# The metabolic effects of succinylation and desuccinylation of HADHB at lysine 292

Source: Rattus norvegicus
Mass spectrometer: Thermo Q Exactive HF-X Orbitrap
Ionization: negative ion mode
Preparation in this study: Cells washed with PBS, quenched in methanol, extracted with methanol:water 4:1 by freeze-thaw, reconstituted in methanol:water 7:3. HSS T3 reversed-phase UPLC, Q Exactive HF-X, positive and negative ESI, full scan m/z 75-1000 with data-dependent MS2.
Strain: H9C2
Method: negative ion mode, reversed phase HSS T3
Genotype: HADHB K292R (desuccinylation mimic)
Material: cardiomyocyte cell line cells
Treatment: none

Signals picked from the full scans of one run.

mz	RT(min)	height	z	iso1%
119.0491	3.70	5.6e5	-	-
217.0612	3.70	5.5e5	-	-
292.0950	3.71	1.0e6	-	-
445.6737	3.72	2.7e6	2	51
136.0156	3.72	2.5e6	-	-
270.8450	3.72	5.1e5	-	-
892.3504	3.74	1.4e6	1	64
136.0394	3.74	8.7e5	-	-
159.8930	3.74	5.1e5	-	-
207.0111	3.75	1.3e6	-	-
476.1690	3.75	1.1e6	1	30
438.1342	3.75	8.8e5	-	-
500.1134	3.75	5.1e5	-	-
187.0060	3.76	3.5e6	1	10
232.9747	3.76	2.5e6	-	-
195.0526	3.76	6.6e5	-	-
202.0901	3.79	2.2e6	-	-
199.1330	3.79	1.2e6	-	-
228.0691	3.80	2.1e6	1	16
146.0239	3.80	8.3e5	-	-
513.1556	3.81	2.3e6	1	28
255.0090	3.81	1.2e6	-	-
204.0662	3.81	9.0e5	-	-
480.1460	3.81	6.8e5	-	-
210.9289	3.81	5.8e5	-	-
93.0336	3.82	4.1e6	-	-
177.0549	3.84	1.1e6	-	-
456.1798	3.85	5.1e5	-	-
288.1269	3.86	2.1e6	1	27
193.0858	3.86	1.2e6	-	-
149.0960	3.86	6.2e5	-	-
96.9625	3.86	5.8e5	-	-
210.1495	3.86	5.3e5	-	-
310.1091	3.86	5.2e5	-	-
197.0811	3.87	6.2e5	-	-
123.0440	3.89	1.8e6	-	-
185.1177	3.89	1.2e6	-	-
388.1528	3.89	9.6e5	-	-
192.9576	3.89	6.4e5	-	-
408.1229	3.89	6.3e5	-	-
94.9241	3.90	5.9e6	-	-
200.1283	3.90	6.5e5	-	-
154.0133	3.90	6.2e5	-	-
215.1285	3.90	5.6e5	-	-
131.0705	3.91	4.7e6	1	8
227.2007	3.91	1.4e6	-	-
229.1079	3.91	7.6e5	-	-
261.1346	3.91	7.5e5	-	-
121.0384	3.91	5.1e5	-	-
371.0599	3.92	2.8e6	1	20
239.0909	3.92	1.1e6	-	-
201.1129	3.92	1.1e6	-	-
796.3665	3.92	6.3e5	-	-
100.0030	3.92	5.0e5	-	-
83.0241	3.94	4.7e6	-	-
106.0397	3.94	3.1e6	-	-
183.0649	3.94	9.7e5	-	-
172.1418	3.94	9.0e5	-	-
146.9649	3.94	6.9e5	-	-
494.1637	3.95	1.7e6	-	-
365.0710	3.95	1.6e6	-	-
389.1154	3.95	1.3e6	-	-
405.0869	3.95	1.3e6	-	-
518.2153	3.95	1.0e6	-	-
231.1236	3.95	9.8e5	-	-
427.0707	3.95	8.6e5	-	-
188.1075	3.95	8.6e5	-	-
558.2138	3.95	7.7e5	-	-
345.0846	3.95	7.2e5	-	-
134.0238	3.95	5.9e5	-	-
367.0672	3.95	5.9e5	-	-
374.1367	3.95	5.6e5	-	-
343.0873	3.96	2.0e6	-	-
667.3174	3.96	8.6e5	2	57
530.1253	3.96	5.7e5	-	-
233.0923	3.96	5.3e5	-	-
470.1584	3.97	2.1e6	1	27
237.0761	3.97	1.9e6	-	-
213.1125	3.97	8.8e5	-	-
393.2020	3.97	6.1e5	-	-
502.2333	3.97	5.2e5	-	-
375.0314	3.99	3.2e6	1	24
411.0059	3.99	2.8e6	1	22
217.0023	3.99	2.3e6	-	-
473.0051	3.99	1.5e6	1	29
432.1804	3.99	1.5e6	-	-
129.0909	3.99	1.0e6	-	-
225.0073	3.99	9.3e5	-	-
435.0505	3.99	8.8e5	-	-
250.1441	3.99	8.5e5	-	-
88.2611	3.99	8.3e5	-	-
225.1124	3.99	7.2e5	-	-
432.9875	3.99	6.6e5	-	-
554.1790	3.99	5.1e5	-	-
155.0010	4.00	1.6e6	-	-
179.0697	4.00	1.3e6	-	-
211.0969	4.00	1.1e6	-	-
266.0859	4.00	8.1e5	-	-
542.1249	4.00	6.2e5	-	-
139.0753	4.00	6.0e5	-	-
359.1250	4.00	5.8e5	-	-
180.9887	4.00	5.6e5	-	-
313.0941	4.02	4.0e6	1	14
255.0866	4.02	1.0e6	-	-
303.1379	4.02	8.6e5	-	-
335.1076	4.02	8.2e5	-	-
269.2487	4.02	7.6e5	-	-
185.0812	4.04	2.6e6	-	-
158.0894	4.04	1.7e6	-	-
535.2130	4.04	6.0e5	-	-
297.1346	4.05	6.0e6	1	19
357.1536	4.05	3.0e6	-	-
333.1114	4.05	2.5e6	-	-
880.8725	4.06	1.8e6	2	95
189.1126	4.06	1.8e6	-	-
173.1172	4.06	8.7e5	-	-
315.1743	4.06	7.2e5	-	-
325.1412	4.06	5.8e5	-	-
197.1178	4.07	8.4e5	-	-
508.1387	4.07	8.3e5	-	-
78.9607	4.07	5.0e5	-	-
297.0001	4.09	1.6e6	-	-
147.0441	4.09	1.6e6	-	-
300.9713	4.10	4.3e6	-	-
314.9664	4.10	3.5e6	-	-
294.9558	4.10	3.3e6	-	-
558.9878	4.10	3.0e6	-	-
382.9755	4.10	2.2e6	-	-
492.9904	4.10	2.0e6	-	-
90.0337	4.10	1.9e6	-	-
466.1322	4.10	1.4e6	-	-
336.9488	4.10	1.3e6	-	-
219.0222	4.10	1.2e6	-	-
256.9820	4.10	1.1e6	-	-
243.1240	4.10	9.2e5	-	-
317.0018	4.11	6.8e6	-	-
266.9893	4.11	5.5e6	1	15
376.9654	4.11	5.5e6	-	-
354.9578	4.11	3.3e6	-	-
248.9792	4.11	2.5e6	-	-
323.0744	4.11	2.3e6	-	-
360.9924	4.11	2.0e6	-	-
280.1305	4.11	1.7e6	-	-
316.9624	4.11	1.5e6	-	-
398.9476	4.11	1.4e6	-	-
250.9948	4.11	1.3e6	-	-
106.9796	4.11	1.2e6	-	-
245.0959	4.11	7.9e5	-	-
143.0203	4.11	7.2e5	-	-
358.9302	4.11	6.1e5	-	-
240.0422	4.13	5.4e6	-	-
239.0594	4.13	4.5e6	-	-
223.0282	4.13	2.1e6	-	-
203.0140	4.14	5.1e6	-	-
163.0392	4.14	1.7e6	-	-
242.0390	4.14	1.5e6	-	-
202.0162	4.14	1.4e6	-	-
137.0345	4.14	1.2e6	-	-
353.1154	4.15	4.9e6	-	-
223.0740	4.15	3.6e6	-	-
285.0736	4.15	3.5e6	-	-
298.1472	4.15	2.3e6	-	-
267.0384	4.15	2.1e6	-	-
329.0372	4.15	2.1e6	-	-
384.0485	4.16	3.5e6	-	-
307.0557	4.16	2.9e6	-	-
297.1462	4.16	2.7e6	-	-
139.0392	4.16	1.7e6	-	-
169.0858	4.17	5.5e6	-	-
291.0843	4.17	2.0e6	-	-
126.4313	4.19	3.4e6	-	-
98.0649	4.20	6.3e6	-	-
144.0440	4.20	4.8e6	-	-
82.0699	4.20	4.8e6	-	-
274.1042	4.20	4.6e6	-	-
238.0742	4.20	3.2e6	-	-
224.0374	4.20	3.1e6	-	-
357.1134	4.20	2.9e6	-	-
486.1375	4.20	2.9e6	-	-
124.0475	4.20	2.6e6	-	-
350.1079	4.20	1.4e6	-	-
229.2140	4.20	1.4e6	-	-
246.0188	4.21	6.6e6	-	-
131.0704	4.21	1.5e6	-	-
118.0287	4.21	1.3e6	-	-
290.0663	4.22	2.0e6	-	-
179.0701	4.22	1.9e6	-	-
93.0335	4.24	1.5e6	-	-
180.9840	4.24	1.1e6	-	-
98.9728	4.24	9.0e5	-	-
268.0415	4.25	2.6e6	-	-
240.9877	4.25	1.7e6	-	-
171.0655	4.25	1.6e6	-	-
140.0106	4.25	1.4e6	-	-
178.9870	4.26	3.9e6	-	-
288.1275	4.26	3.1e6	-	-
175.0963	4.26	2.6e6	-	-
542.1249	4.26	1.4e6	-	-
127.0388	4.26	1.2e6	-	-
152.0342	4.26	1.0e6	-	-
